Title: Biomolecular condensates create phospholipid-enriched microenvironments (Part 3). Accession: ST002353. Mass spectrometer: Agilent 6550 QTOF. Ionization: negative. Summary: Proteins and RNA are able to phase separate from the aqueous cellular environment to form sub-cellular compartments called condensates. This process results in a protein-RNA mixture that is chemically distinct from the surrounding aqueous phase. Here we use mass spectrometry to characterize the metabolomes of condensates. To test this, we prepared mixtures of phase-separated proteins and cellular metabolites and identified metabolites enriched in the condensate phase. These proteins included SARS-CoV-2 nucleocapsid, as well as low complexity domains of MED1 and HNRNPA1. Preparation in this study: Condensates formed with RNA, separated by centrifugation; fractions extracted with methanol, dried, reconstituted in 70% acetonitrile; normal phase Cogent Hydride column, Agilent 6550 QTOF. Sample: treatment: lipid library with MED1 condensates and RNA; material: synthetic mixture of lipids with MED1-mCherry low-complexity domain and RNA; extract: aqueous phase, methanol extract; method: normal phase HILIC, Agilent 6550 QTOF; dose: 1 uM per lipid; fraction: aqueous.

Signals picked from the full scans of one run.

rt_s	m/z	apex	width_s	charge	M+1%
142	388.016	2.2e4	9	-	-
142	346.159	2.0e4	35	-	-
142	193.980	1.8e4	35	-	-
142	309.017	1.6e4	7	-	-
143	212.033	3.2e4	18	-	-
143	87.973	2.6e4	46	-	-
143	195.977	2.1e4	39	-	-
143	170.994	1.6e4	19	-	-
143	204.995	1.5e4	18	-	-
144	176.057	1.9e4	15	-	-
146	230.044	3.6e4	17	-	-
146	232.040	1.4e4	14	-	-
148	324.231	1.8e4	8	-	-
148	387.081	8.8e3	8	-	-
149	315.166	2.5e4	4	-	-
149	514.057	1.7e4	9	-	-
149	483.050	1.4e4	14	-	-
149	513.057	8.6e3	7	-	-
150	512.060	3.0e4	9	-	-
150	262.140	1.8e4	4	-	-
150	273.161	1.4e4	5	-	-
150	184.038	1.0e4	13	-	-
150	119.035	1.0e4	22	-	-
150	485.045	8.4e3	8	-	-
151	365.221	3.7e4	10	1	23
151	798.097	2.6e4	10	1	35
152	132.868	1.3e4	7	-	-
153	171.043	3.1e4	17	-	-
153	220.007	8.6e3	10	-	-
153	331.157	8.1e3	6	-	-
153	328.032	3.9e3	5	-	-
154	218.009	1.7e4	10	-	-
154	251.176	6.9e3	5	-	-
154	235.082	3.9e3	9	-	-
155	197.974	9.3e3	18	-	-
155	108.902	4.6e3	10	-	-
156	327.145	8.6e3	9	-	-
156	191.018	4.6e3	5	-	-
156	385.189	3.0e3	5	-	-
157	123.950	8.7e3	16	-	-
157	139.018	3.5e3	6	-	-
157	268.901	3.0e3	7	-	-
157	839.015	2.8e3	5	-	-
158	132.923	2.7e3	4	-	-
159	391.004	3.6e3	6	-	-
159	237.113	3.0e3	6	-	-
160	255.590	4.2e3	8	-	-
160	957.973	3.4e3	7	-	-
161	535.122	3.4e3	5	-	-
161	213.514	2.7e3	5	-	-
162	241.575	8.1e3	15	-	-
163	82.961	1.2e4	23	-	-
163	470.139	5.5e3	8	-	-
164	249.080	2.1e4	14	-	-
164	269.020	1.2e4	14	-	-
164	955.973	1.0e4	20	-	-
164	513.182	5.8e3	11	-	-
165	214.039	1.3e4	10	-	-
165	152.884	8.0e3	6	-	-
165	512.057	7.5e3	4	-	-
165	150.887	6.9e3	6	-	-
165	74.940	6.6e3	9	-	-
166	299.032	1.4e4	6	-	-
166	205.004	1.4e4	6	-	-
167	207.051	3.4e4	19	-	-
167	132.996	2.2e4	8	-	-
167	809.561	1.4e4	8	1	52
167	207.006	1.2e4	8	-	-
167	353.207	7.9e3	6	-	-
168	170.012	3.1e4	9	-	-
168	352.213	2.5e4	9	-	-
168	287.090	1.7e4	10	-	-
168	233.155	1.1e4	10	-	-
168	294.179	1.0e4	7	-	-
168	347.147	9.9e3	16	-	-
169	191.018	2.8e4	9	-	-
169	315.121	2.3e4	8	-	-
169	238.039	2.0e4	8	-	-
169	319.114	1.7e4	6	-	-
169	323.022	1.6e4	9	-	-
170	71.014	3.6e4	9	-	-
170	340.003	3.6e4	32	-	-
170	135.030	3.4e4	12	-	-
170	316.044	3.3e4	7	-	-
170	215.033	2.9e4	9	-	-
170	198.975	2.9e4	10	-	-
170	103.022	2.5e4	9	-	-
170	167.020	2.2e4	9	-	-
170	356.011	1.8e4	6	-	-
170	329.153	1.7e4	15	-	-
171	290.099	3.5e4	9	-	-
171	427.029	3.3e4	5	-	-
171	124.992	3.0e4	10	-	-
171	495.151	2.7e4	4	-	-
171	168.984	2.0e4	9	-	-
172	328.984	3.4e4	5	-	-
172	176.999	3.3e4	4	-	-
172	92.996	2.8e4	4	-	-
172	170.993	2.7e4	13	-	-
172	130.993	2.7e4	42	-	-
172	267.013	2.1e4	7	-	-
172	132.901	2.0e4	12	-	-
175	298.033	1.8e4	9	-	-
176	132.954	2.8e4	16	-	-
178	282.039	3.7e4	52	-	-
178	190.966	3.6e4	15	-	-
178	480.057	3.0e4	13	-	-
180	241.107	3.5e4	40	-	-
180	72.993	3.0e4	54	-	-
180	483.040	2.5e4	10	-	-
182	342.008	2.5e4	21	-	-
184	332.174	3.3e4	44	-	-
185	489.096	3.7e4	13	-	-
186	393.011	3.5e4	145	-	-
186	389.014	2.9e4	30	-	-
187	119.035	2.5e4	12	-	-
188	170.083	2.5e4	8	-	-
189	190.072	2.5e4	8	-	-
190	182.997	2.6e4	6	-	-
192	333.035	2.7e4	29	-	-
195	100.004	2.3e4	36	-	-
198	172.958	3.3e4	37	-	-
201	249.977	3.3e4	142	-	-
207	118.993	2.8e4	142	-	-
209	389.014	2.5e4	13	-	-
210	333.035	2.3e4	13	-	-
213	241.108	2.4e4	4	-	-
229	172.958	2.3e4	5	-	-
250	389.014	2.5e4	21	-	-
258	293.176	2.9e4	18	-	-
261	161.020	2.3e4	9	-	-
263	194.990	2.6e4	26	-	-
264	227.202	2.4e4	9	-	-
266	241.108	2.4e4	7	-	-
272	72.993	2.5e4	10	-	-
282	72.993	2.6e4	12	-	-
284	161.020	2.4e4	7	-	-
289	187.073	3.0e4	89	-	-
296	194.991	2.5e4	12	-	-
308	289.482	2.6e4	6	-	-
309	188.983	3.5e4	167	-	-
331	445.075	3.8e4	16	-	-
331	290.099	3.4e4	98	-	-
333	182.996	2.3e4	7	-	-
339	170.991	2.6e4	52	-	-
352	170.082	3.6e4	125	-	-
363	256.236	2.4e4	18	-	-
402	60.017	2.4e4	9	-	-
403	61.988	3.0e4	19	-	-
404	234.158	2.5e4	9	-	-
405	417.070	2.5e4	27	-	-
407	919.227	3.1e4	25	-	-
407	199.170	2.5e4	6	-	-
420	60.017	2.7e4	18	-	-
430	73.040	3.2e4	10	-	-
430	649.118	3.1e4	13	-	-
440	147.030	3.6e4	10	-	-
444	127.076	3.0e4	13	-	-
456	551.066	3.6e4	8	-	-
459	146.010	3.5e4	11	-	-
459	143.073	2.9e4	10	-	-
460	920.230	2.2e4	39	-	-
464	352.051	3.2e4	44	-	-
468	61.988	3.7e4	135	-	-
468	174.938	2.4e4	19	-	-
470	941.209	2.7e4	43	-	-
471	188.019	3.3e4	13	-	-
472	627.137	3.2e4	53	-	-
473	248.082	3.1e4	21	-	-
473	311.172	2.1e4	14	-	-
474	205.034	2.7e4	6	-	-
479	314.067	1.8e4	28	-	-
481	44.997	2.1e4	78	-	-
482	181.026	1.9e4	10	-	-
482	607.153	1.2e4	17	-	-
483	213.186	2.1e4	81	-	-
484	130.052	1.4e4	9	-	-
484	119.035	1.3e4	71	-	-
486	270.991	1.3e4	14	-	-
486	621.129	1.1e4	10	-	-
487	72.993	2.1e4	81	-	-
488	305.997	1.3e4	16	-	-
488	191.056	1.1e4	5	-	-
490	130.088	1.2e4	4	-	-
491	183.002	1.3e4	12	-	-
491	313.971	1.0e4	9	-	-
492	386.974	1.8e4	11	-	-
492	132.260	9.1e3	6	-	-
492	227.133	9.0e3	6	-	-
492	187.025	8.6e3	5	-	-
493	188.982	3.3e4	211	-	-
493	143.108	2.7e4	94	-	-
493	220.989	2.0e4	78	-	-
493	205.033	1.0e4	6	-	-
494	232.979	2.5e4	19	-	-
494	328.987	1.0e4	10	-	-
494	61.018	8.4e3	11	-	-
495	87.009	1.3e4	15	-	-
495	703.071	1.3e4	16	-	-
495	135.971	1.1e4	68	-	-
495	342.943	1.1e4	9	-	-
496	187.097	1.9e4	30	-	-
496	225.009	1.9e4	19	-	-
496	267.013	1.5e4	18	-	-
496	92.996	1.1e4	60	-	-
497	235.992	3.7e4	25	-	-
497	209.014	2.6e4	15	-	-
497	174.954	2.6e4	41	-	-
497	141.017	2.5e4	100	-	-
497	242.987	2.1e4	79	-	-
497	170.992	2.1e4	81	-	-
497	136.994	1.9e4	24	-	-
497	157.001	1.7e4	76	-	-
497	202.999	1.2e4	69	-	-
498	273.084	2.1e4	10	-	-
498	473.031	1.8e4	24	-	-
498	1035.995	1.5e4	67	-	-
498	220.940	1.2e4	10	-	-
499	244.988	1.8e4	78	-	-
499	241.177	1.2e4	6	-	-
499	142.996	1.2e4	70	-	-
499	199.134	1.2e4	69	-	-
499	187.069	1.0e4	14	-	-
499	215.067	9.1e3	25	-	-
500	199.171	3.6e4	136	-	-
500	288.951	3.5e4	10	-	-
500	370.869	3.2e4	12	-	-
500	60.993	2.3e4	13	-	-
500	156.003	2.1e4	79	-	-
500	297.279	1.9e4	76	-	-
500	249.976	1.7e4	76	-	-
500	208.935	1.7e4	9	-	-
500	483.135	1.6e4	9	-	-
500	267.014	1.6e4	57	-	-
500	100.005	1.4e4	70	-	-
500	336.898	1.2e4	8	-	-
500	487.027	1.1e4	20	-	-
500	130.052	1.1e4	4	-	-
500	430.835	1.1e4	4	-	-
500	357.023	9.7e3	8	-	-
500	156.029	9.2e3	11	-	-
500	129.019	8.8e3	26	-	-
501	185.155	2.0e4	78	-	-
501	165.021	1.8e4	75	-	-
501	204.016	1.8e4	8	-	-
501	419.033	1.4e4	12	-	-
501	217.046	1.3e4	7	-	-
501	289.258	1.2e4	14	-	-
501	353.213	1.0e4	38	-	-
501	213.150	9.9e3	68	-	-
501	347.006	8.4e3	10	-	-
502	172.026	3.6e4	8	-	-
502	146.045	2.3e4	6	-	-
502	182.989	2.0e4	24	-	-
502	327.033	1.9e4	57	-	-
502	168.991	1.9e4	79	-	-
502	204.054	1.7e4	7	-	-
502	250.002	1.5e4	11	-	-
502	246.990	1.3e4	5	-	-
502	326.993	1.3e4	49	-	-
502	387.018	1.3e4	14	-	-
502	393.013	1.3e4	47	-	-
502	352.038	1.2e4	9	-	-
502	333.027	1.2e4	8	-	-
502	146.989	1.1e4	66	-	-
502	356.010	1.0e4	11	-	-
502	140.987	9.8e3	28	-	-
502	325.310	9.7e3	57	-	-
502	207.005	9.5e3	28	-	-
502	317.020	8.8e3	30	-	-
503	289.961	2.0e4	10	-	-
503	173.958	1.7e4	28	-	-
503	725.094	1.4e4	4	-	-
503	285.004	1.1e4	69	-	-
503	181.026	9.9e3	26	-	-
503	367.009	8.6e3	17	-	-
504	433.015	1.7e4	34	-	-
504	276.997	1.6e4	73	-	-
504	412.028	1.1e4	31	-	-
504	418.056	1.0e4	26	-	-
504	376.999	9.2e3	11	-	-
504	361.018	7.7e3	6	-	-
504	489.017	7.5e3	12	-	-
504	571.016	6.7e3	18	-	-
505	207.051	2.3e4	11	-	-
505	39.004	1.5e4	68	-	-
505	259.004	1.2e4	71	-	-
505	369.009	1.0e4	21	-	-
505	180.991	1.0e4	66	-	-
505	254.010	9.3e3	11	-	-
505	423.012	8.9e3	52	-	-
505	393.049	8.6e3	14	-	-
505	527.011	6.5e3	18	-	-
505	541.011	6.3e3	10	-	-
505	286.002	6.3e3	7	-	-
505	539.017	6.3e3	10	-	-
505	503.014	6.2e3	8	-	-
505	547.014	6.1e3	5	-	-
505	257.004	5.7e3	10	-	-
505	424.020	5.6e3	18	-	-
505	589.019	5.5e3	8	-	-
506	530.993	1.3e4	27	-	-
506	273.089	1.1e4	6	-	-
506	359.003	1.1e4	6	-	-
506	162.022	8.1e3	42	-	-
506	302.013	7.7e3	19	-	-
506	265.005	7.3e3	15	-	-
506	491.008	6.9e3	20	-	-
506	535.011	6.9e3	8	-	-
506	376.022	6.9e3	13	-	-
506	339.011	6.6e3	20	-	-
506	513.018	6.6e3	6	-	-
506	471.012	6.1e3	16	-	-
506	587.016	6.0e3	7	-	-
506	555.014	5.9e3	11	-	-
506	647.032	5.7e3	6	-	-
506	607.018	5.5e3	6	-	-
507	323.022	2.8e4	56	-	-
507	226.994	1.6e4	47	-	-
507	330.021	8.1e3	4	-	-
507	459.005	7.3e3	37	-	-
507	401.012	7.2e3	17	-	-
507	507.016	7.1e3	17	-	-
507	493.010	7.1e3	10	-	-
507	475.014	6.8e3	19	-	-
507	523.012	6.6e3	19	-	-
507	477.003	6.3e3	14	-	-
507	485.010	6.2e3	16	-	-
507	337.012	6.1e3	9	-	-
507	278.004	5.7e3	5	-	-
508	227.040	1.7e4	76	-	-
508	509.003	1.4e4	24	-	-
508	274.022	1.4e4	15	-	-
508	304.026	1.2e4	11	-	-
508	182.014	8.6e3	49	-	-
508	435.007	8.5e3	48	-	-
508	201.113	8.0e3	51	-	-
508	665.024	7.2e3	10	-	-
508	481.017	6.7e3	20	-	-
508	525.013	6.6e3	10	-	-
508	255.001	6.4e3	8	-	-
508	519.016	6.2e3	18	-	-
508	353.342	6.1e3	13	-	-
508	573.013	6.1e3	17	-	-
508	495.015	5.8e3	9	-	-
508	220.004	5.7e3	7	-	-
508	501.016	5.5e3	16	-	-
509	409.002	1.4e4	33	-	-
509	508.044	7.3e3	11	-	-
509	113.989	6.9e3	19	-	-
509	379.012	6.7e3	18	-	-
509	232.012	5.9e3	6	-	-
509	628.950	5.6e3	7	-	-
509	611.022	5.6e3	9	-	-
510	115.076	1.3e4	57	-	-
510	183.003	1.1e4	6	-	-
510	227.131	1.1e4	23	-	-
510	226.002	1.1e4	12	-	-
510	195.926	1.0e4	10	-	-
510	294.984	9.9e3	11	-	-
510	298.024	9.2e3	18	-	-
510	281.248	9.1e3	52	-	-
510	407.143	8.0e3	18	-	-
510	334.015	7.2e3	13	-	-
510	443.012	6.9e3	16	-	-
510	569.019	6.4e3	19	-	-
510	101.002	6.3e3	15	-	-
510	425.016	6.1e3	7	-	-
511	97.960	3.5e4	50	-	-
511	270.991	1.3e4	51	-	-
511	236.884	1.0e4	9	-	-
511	226.004	8.9e3	8	-	-
511	487.018	7.8e3	49	-	-
511	473.012	7.5e3	20	-	-
511	528.952	6.7e3	9	-	-
511	380.019	6.4e3	15	-	-
511	218.907	6.0e3	7	-	-
511	503.009	6.0e3	14	-	-
511	101.933	5.9e3	11	-	-
511	567.017	5.9e3	6	-	-
511	318.014	5.8e3	13	-	-
511	152.995	5.8e3	5	-	-
512	156.928	1.8e4	49	-	-
512	212.984	9.3e3	9	-	-
512	127.002	9.2e3	50	-	-
512	149.046	9.0e3	8	-	-
512	314.871	8.7e3	12	-	-
512	241.004	8.1e3	8	-	-
512	377.004	7.7e3	10	-	-
512	187.064	7.0e3	8	-	-
512	371.057	6.5e3	7	-	-
512	684.978	6.4e3	7	-	-
512	153.024	6.3e3	18	-	-
512	403.063	6.1e3	6	-	-
512	515.022	5.9e3	10	-	-
513	196.886	1.7e4	11	-	-
513	210.994	1.2e4	31	-	-
513	231.009	1.2e4	17	-	-
513	197.020	1.2e4	49	-	-
513	193.037	1.0e4	14	-	-
